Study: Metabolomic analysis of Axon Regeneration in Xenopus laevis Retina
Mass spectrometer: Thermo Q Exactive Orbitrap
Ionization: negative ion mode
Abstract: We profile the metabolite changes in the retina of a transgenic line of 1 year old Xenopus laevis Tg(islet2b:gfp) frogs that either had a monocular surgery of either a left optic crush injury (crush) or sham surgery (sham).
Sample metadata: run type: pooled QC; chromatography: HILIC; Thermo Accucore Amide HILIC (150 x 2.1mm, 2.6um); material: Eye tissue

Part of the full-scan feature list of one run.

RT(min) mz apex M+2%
5.01 170.9435 6.0e3 -
5.01 248.8871 4.6e3 -
5.01 258.9160 3.8e3 -
5.01 238.9316 3.7e3 -
5.01 199.8118 3.6e3 -
5.01 137.0082 3.4e3 -
5.01 384.9358 2.5e3 -
5.01 239.8585 2.5e3 -
5.01 244.0957 2.5e3 -
5.01 250.8842 2.0e3 -
5.01 237.8613 2.0e3 -
5.01 218.8004 2.0e3 -
5.01 247.8903 1.9e3 -
5.01 112.9870 1.8e3 -
5.01 154.9179 1.5e3 -
5.01 222.7945 1.4e3 -
5.01 197.8266 1.3e3 -
5.01 203.9467 1.2e3 -
5.01 306.9193 1.1e3 -
5.01 229.8295 9.6e2 -
5.01 232.9145 9.4e2 -
5.01 316.8012 9.1e2 -
5.01 230.8998 9.0e2 -
5.01 87.7235 7.8e2 -
5.03 162.8419 5.9e3 -
5.03 152.8828 4.6e3 -
5.03 150.8858 4.4e3 -
5.03 160.9146 3.3e3 -
5.03 432.5824 2.6e3 -
5.03 140.9118 2.6e3 -
5.03 434.5796 2.6e3 -
5.03 436.5765 2.0e3 -
5.03 127.0003 1.9e3 -
5.03 242.9435 1.8e3 -
5.03 162.9117 1.5e3 -
5.03 228.9027 1.5e3 -
5.03 162.8449 1.1e3 -
5.03 218.9631 1.0e3 -
5.11 166.8324 2.3e4 -
5.11 108.9008 1.3e4 -
5.11 110.8979 9.2e3 -
5.11 186.9177 3.5e3 -
5.11 221.8003 3.4e3 -
5.11 176.8888 2.5e3 -
5.11 112.8949 1.9e3 -
5.11 264.8612 1.9e3 -
5.11 168.8569 1.8e3 -
5.14 118.9297 2.3e4 -
5.14 130.9567 3.8e3 -
5.14 182.8339 1.6e3 -
5.14 194.8599 1.5e3 -
5.14 184.8310 1.3e3 -
5.14 272.0093 5.1e2 -
5.22 266.7961 9.9e2 -
5.25 789.4634 6.5e2 -
5.28 91.0009 2.2e3 -
5.28 104.9527 2.0e3 -
5.28 276.8249 1.5e3 -
5.28 789.4827 1.1e3 -
5.28 260.8510 1.1e3 -
5.28 288.8513 9.0e2 -
5.30 190.9279 1.9e4 -
5.30 212.9206 9.1e3 -
5.30 120.9267 8.9e3 -
5.30 196.9465 8.7e3 -
5.30 130.9567 6.0e3 -
5.30 202.8917 5.6e3 -
5.30 146.9377 4.1e3 -
5.30 280.9086 4.0e3 -
5.30 274.8901 3.5e3 -
5.30 286.8538 3.3e3 -
5.30 204.9437 3.0e3 -
5.30 296.8825 2.8e3 -
5.30 137.0082 2.7e3 -
5.30 192.8628 2.5e3 -
5.30 264.8613 2.3e3 -
5.30 120.9278 1.9e3 -
5.30 214.9187 1.7e3 -
5.30 358.8517 1.4e3 -
5.30 278.8221 1.3e3 -
5.30 348.8226 1.3e3 -
5.30 204.8888 1.3e3 -
5.30 194.8598 1.2e3 -
5.30 364.8699 1.0e3 -
5.30 263.8643 9.7e2 -
5.30 272.8771 9.3e2 -
5.30 252.8192 8.8e2 -
5.30 354.8412 8.6e2 -
5.30 344.8124 8.0e2 -
5.30 130.9628 7.5e2 -
5.30 266.8585 6.8e2 -
5.33 87.7234 4.8e2 -
5.36 87.7243 4.6e2 -
5.41 82.9706 2.3e4 -
5.41 132.8668 1.4e4 -
5.41 105.0181 7.3e3 -
5.41 92.9268 4.0e3 -
5.41 186.9176 3.5e3 -
5.41 89.0231 2.7e3 -
5.41 270.8798 2.0e3 -
